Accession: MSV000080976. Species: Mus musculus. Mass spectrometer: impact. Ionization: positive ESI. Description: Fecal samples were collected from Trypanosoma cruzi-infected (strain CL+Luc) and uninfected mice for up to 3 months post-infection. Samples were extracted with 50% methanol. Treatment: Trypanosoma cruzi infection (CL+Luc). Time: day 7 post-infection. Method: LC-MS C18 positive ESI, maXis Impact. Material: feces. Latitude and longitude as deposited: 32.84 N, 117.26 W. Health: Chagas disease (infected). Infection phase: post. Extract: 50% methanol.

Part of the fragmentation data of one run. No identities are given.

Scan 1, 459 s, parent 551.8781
m/z 117.061 h 26, m/z 117.098 h 67
m/z 131.077 h 24, m/z 175.139 h 31
m/z 233.181 h 33, m/z 331.172 h 18
m/z 389.217 h 41, m/z 389.253 h 21
m/z 447.257 h 49, m/z 505.306 h 17
m/z 506.300 h 17, m/z 518.346 h 27
m/z 525.353 h 100, m/z 525.854 h 45

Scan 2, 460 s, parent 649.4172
m/z 103.082 h 2, m/z 117.097 h 2
m/z 131.076 h 11, m/z 132.079 h 2
m/z 175.139 h 2, m/z 189.115 h 1
m/z 403.233 h 2, m/z 613.406 h 12
m/z 613.903 h 6, m/z 614.410 h 5
m/z 614.922 h 2, m/z 647.399 h 1
m/z 647.447 h 3, m/z 649.416 h 100

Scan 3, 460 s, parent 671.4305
m/z 87.052 h 1, m/z 117.097 h 4
m/z 131.075 h 7, m/z 175.137 h 3
m/z 233.182 h 1, m/z 247.159 h 1
m/z 279.237 h 1, m/z 635.418 h 7
m/z 635.915 h 6, m/z 636.420 h 3
m/z 642.427 h 2, m/z 642.932 h 2
m/z 668.395 h 1, m/z 671.429 h 100

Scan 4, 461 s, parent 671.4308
m/z 99.086 h 1, m/z 103.045 h 1
m/z 117.097 h 4, m/z 131.076 h 5
m/z 175.138 h 3, m/z 233.181 h 1
m/z 313.206 h 1, m/z 333.156 h 1
m/z 391.195 h 1, m/z 635.415 h 3
m/z 635.922 h 4, m/z 642.432 h 1
m/z 642.926 h 2, m/z 671.430 h 100

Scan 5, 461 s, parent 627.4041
m/z 103.046 h 2, m/z 103.082 h 1
m/z 117.098 h 2, m/z 131.076 h 6
m/z 132.080 h 1, m/z 175.137 h 3
m/z 193.124 h 1, m/z 255.166 h 1
m/z 313.203 h 1, m/z 591.392 h 9
m/z 591.894 h 6, m/z 592.394 h 2
m/z 624.374 h 2, m/z 627.403 h 100

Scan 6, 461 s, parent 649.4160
m/z 103.081 h 1, m/z 117.097 h 4
m/z 131.075 h 5, m/z 175.138 h 4
m/z 189.119 h 2, m/z 313.203 h 1
m/z 335.257 h 4, m/z 613.406 h 8
m/z 613.909 h 5, m/z 614.409 h 2
m/z 620.412 h 1, m/z 646.478 h 1
m/z 647.428 h 2, m/z 649.417 h 100

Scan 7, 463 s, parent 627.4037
m/z 117.097 h 4, m/z 131.076 h 2
m/z 175.138 h 2, m/z 233.176 h 1
m/z 335.192 h 1, m/z 361.189 h 2
m/z 419.229 h 1, m/z 591.391 h 3
m/z 591.893 h 2, m/z 592.390 h 1
m/z 593.353 h 1, m/z 598.399 h 2
m/z 598.900 h 2, m/z 627.403 h 100

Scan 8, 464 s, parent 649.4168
m/z 103.045 h 2, m/z 117.097 h 5
m/z 175.138 h 3, m/z 186.129 h 1
m/z 335.261 h 1, m/z 347.171 h 1
m/z 389.252 h 1, m/z 405.214 h 2
m/z 463.250 h 1, m/z 613.398 h 1
m/z 620.413 h 2, m/z 620.912 h 2
m/z 637.375 h 2, m/z 649.416 h 100

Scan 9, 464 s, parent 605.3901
m/z 103.046 h 1, m/z 115.081 h 1
m/z 117.097 h 4, m/z 131.075 h 2
m/z 165.096 h 2, m/z 175.139 h 3
m/z 233.179 h 1, m/z 433.243 h 2
m/z 569.381 h 3, m/z 569.881 h 2
m/z 576.386 h 2, m/z 576.893 h 1
m/z 603.413 h 1, m/z 605.389 h 100

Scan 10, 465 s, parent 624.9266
m/z 87.052 h 32, m/z 117.097 h 100
m/z 131.077 h 39, m/z 175.139 h 68
m/z 361.187 h 39, m/z 419.226 h 43
m/z 477.268 h 38, m/z 535.311 h 28
m/z 591.400 h 26, m/z 593.348 h 26
m/z 598.399 h 50, m/z 598.902 h 30
m/z 621.420 h 45, m/z 622.030 h 52

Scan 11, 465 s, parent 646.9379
m/z 117.097 h 92, m/z 175.139 h 100
m/z 313.204 h 42, m/z 331.225 h 43
m/z 405.210 h 36, m/z 463.251 h 36
m/z 471.385 h 48, m/z 521.297 h 40
m/z 579.336 h 39, m/z 613.410 h 60
m/z 620.414 h 72, m/z 637.384 h 41
m/z 643.430 h 67, m/z 643.931 h 60

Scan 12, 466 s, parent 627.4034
m/z 103.046 h 1, m/z 117.098 h 3
m/z 175.138 h 2, m/z 303.148 h 1
m/z 313.201 h 1, m/z 361.187 h 1
m/z 419.228 h 2, m/z 477.271 h 1
m/z 535.309 h 1, m/z 591.389 h 1
m/z 593.353 h 1, m/z 598.404 h 2
m/z 598.907 h 2, m/z 627.404 h 100

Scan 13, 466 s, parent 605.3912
m/z 103.045 h 1, m/z 117.097 h 3
m/z 131.078 h 1, m/z 165.096 h 4
m/z 175.139 h 2, m/z 375.202 h 2
m/z 433.243 h 2, m/z 491.286 h 2
m/z 549.328 h 1, m/z 569.378 h 1
m/z 569.888 h 1, m/z 576.386 h 2
m/z 576.887 h 1, m/z 605.391 h 100

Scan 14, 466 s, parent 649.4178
m/z 99.087 h 1, m/z 103.046 h 2
m/z 117.097 h 4, m/z 131.077 h 2
m/z 157.109 h 2, m/z 175.140 h 3
m/z 347.171 h 2, m/z 405.214 h 2
m/z 463.251 h 2, m/z 471.384 h 3
m/z 579.343 h 2, m/z 620.415 h 2
m/z 637.375 h 2, m/z 649.416 h 100

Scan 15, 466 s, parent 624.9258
m/z 103.046 h 38, m/z 117.098 h 100
m/z 175.138 h 63, m/z 233.179 h 54
m/z 313.199 h 26, m/z 361.186 h 34
m/z 419.228 h 47, m/z 535.311 h 37
m/z 591.393 h 28, m/z 593.356 h 44
m/z 598.398 h 67, m/z 598.905 h 47
m/z 621.418 h 48, m/z 622.028 h 41

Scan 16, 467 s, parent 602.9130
m/z 103.044 h 36, m/z 117.098 h 90
m/z 165.096 h 62, m/z 175.138 h 100
m/z 233.180 h 35, m/z 317.159 h 37
m/z 375.201 h 60, m/z 433.246 h 50
m/z 491.286 h 49, m/z 549.325 h 37
m/z 569.384 h 35, m/z 576.390 h 87
m/z 576.884 h 38, m/z 601.362 h 39

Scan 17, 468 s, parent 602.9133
m/z 99.088 h 44, m/z 103.045 h 42
m/z 117.097 h 100, m/z 157.109 h 35
m/z 165.097 h 36, m/z 175.137 h 66
m/z 233.177 h 33, m/z 375.203 h 35
m/z 433.245 h 50, m/z 549.324 h 36
m/z 576.391 h 86, m/z 576.898 h 49
m/z 599.402 h 45, m/z 601.365 h 40

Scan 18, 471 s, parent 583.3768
m/z 117.097 h 3, m/z 131.076 h 1
m/z 175.137 h 2, m/z 233.183 h 1
m/z 331.175 h 1, m/z 389.216 h 2
m/z 389.253 h 1, m/z 447.257 h 2
m/z 547.370 h 1, m/z 554.371 h 5
m/z 554.879 h 3, m/z 555.372 h 1
m/z 563.343 h 1, m/z 583.377 h 100

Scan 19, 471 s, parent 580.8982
m/z 99.089 h 25, m/z 117.060 h 21
m/z 117.096 h 78, m/z 157.127 h 23
m/z 175.137 h 32, m/z 233.178 h 29
m/z 331.177 h 22, m/z 389.217 h 50
m/z 447.257 h 40, m/z 505.301 h 34
m/z 547.363 h 25, m/z 554.377 h 100
m/z 554.878 h 55, m/z 563.341 h 34

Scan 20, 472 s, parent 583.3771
m/z 99.088 h 1, m/z 117.060 h 2
m/z 117.096 h 2, m/z 157.129 h 1
m/z 175.139 h 3, m/z 339.295 h 1
m/z 389.219 h 3, m/z 447.259 h 3
m/z 505.301 h 1, m/z 554.373 h 5
m/z 554.876 h 4, m/z 555.379 h 1
m/z 563.340 h 1, m/z 583.377 h 100

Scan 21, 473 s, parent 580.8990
m/z 117.061 h 44, m/z 117.098 h 69
m/z 131.073 h 28, m/z 175.140 h 41
m/z 233.179 h 28, m/z 331.182 h 43
m/z 389.215 h 36, m/z 447.260 h 44
m/z 505.298 h 31, m/z 547.373 h 27
m/z 554.376 h 100, m/z 554.877 h 70
m/z 563.344 h 36, m/z 577.397 h 34

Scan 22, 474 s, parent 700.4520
m/z 103.047 h 2, m/z 117.097 h 5
m/z 131.076 h 2, m/z 157.111 h 1
m/z 175.138 h 3, m/z 186.128 h 2
m/z 233.179 h 2, m/z 255.160 h 1
m/z 313.199 h 2, m/z 333.155 h 2
m/z 389.257 h 2, m/z 391.193 h 1
m/z 671.951 h 1, m/z 700.450 h 100

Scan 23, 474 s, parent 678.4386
m/z 117.097 h 6, m/z 131.077 h 3
m/z 157.109 h 1, m/z 157.128 h 2
m/z 175.138 h 4, m/z 233.178 h 2
m/z 313.203 h 1, m/z 405.205 h 2
m/z 637.380 h 1, m/z 642.423 h 3
m/z 642.925 h 2, m/z 649.428 h 1
m/z 676.409 h 1, m/z 678.438 h 100

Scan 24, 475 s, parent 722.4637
m/z 103.046 h 1, m/z 117.098 h 6
m/z 131.076 h 2, m/z 157.109 h 2
m/z 157.126 h 2, m/z 175.138 h 3
m/z 186.130 h 2, m/z 233.180 h 2
m/z 319.143 h 2, m/z 389.250 h 2
m/z 435.218 h 2, m/z 609.350 h 1
m/z 667.391 h 2, m/z 722.463 h 100

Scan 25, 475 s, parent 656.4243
m/z 103.044 h 2, m/z 115.081 h 1
m/z 117.097 h 5, m/z 131.076 h 2
m/z 175.139 h 4, m/z 233.179 h 2
m/z 361.184 h 2, m/z 389.258 h 1
m/z 593.355 h 2, m/z 620.421 h 4
m/z 620.907 h 2, m/z 621.416 h 2
m/z 651.392 h 1, m/z 656.424 h 100

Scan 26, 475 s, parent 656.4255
m/z 87.050 h 1, m/z 103.045 h 2
m/z 117.097 h 4, m/z 131.076 h 2
m/z 175.139 h 3, m/z 419.228 h 2
m/z 477.269 h 1, m/z 593.350 h 2
m/z 620.417 h 2, m/z 620.911 h 2
m/z 627.423 h 2, m/z 627.930 h 1
m/z 651.390 h 2, m/z 656.424 h 100

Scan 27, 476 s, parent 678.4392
m/z 99.088 h 1, m/z 115.081 h 1
m/z 117.098 h 4, m/z 175.139 h 4
m/z 233.179 h 2, m/z 313.201 h 1
m/z 347.171 h 1, m/z 389.254 h 1
m/z 463.251 h 1, m/z 521.292 h 1
m/z 579.333 h 1, m/z 649.438 h 1
m/z 649.934 h 1, m/z 678.437 h 100

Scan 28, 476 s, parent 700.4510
m/z 103.045 h 1, m/z 117.097 h 5
m/z 157.111 h 2, m/z 175.138 h 4
m/z 186.129 h 3, m/z 233.180 h 2
m/z 389.253 h 2, m/z 391.198 h 3
m/z 449.240 h 1, m/z 507.280 h 2
m/z 623.364 h 2, m/z 671.453 h 2
m/z 681.403 h 2, m/z 700.450 h 100

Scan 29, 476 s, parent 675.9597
m/z 103.046 h 32, m/z 108.092 h 36
m/z 117.097 h 100, m/z 157.109 h 31
m/z 175.137 h 75, m/z 186.129 h 23
m/z 233.178 h 24, m/z 313.200 h 28
m/z 347.167 h 22, m/z 405.214 h 24
m/z 579.335 h 29, m/z 637.378 h 22
m/z 649.432 h 35, m/z 672.450 h 38

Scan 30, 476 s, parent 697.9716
m/z 117.097 h 42, m/z 131.076 h 20
m/z 157.110 h 12, m/z 157.128 h 15
m/z 175.138 h 35, m/z 233.179 h 23
m/z 391.196 h 21, m/z 449.236 h 17
m/z 565.316 h 13, m/z 623.374 h 14
m/z 671.451 h 13, m/z 681.401 h 21
m/z 694.465 h 100, m/z 694.966 h 45
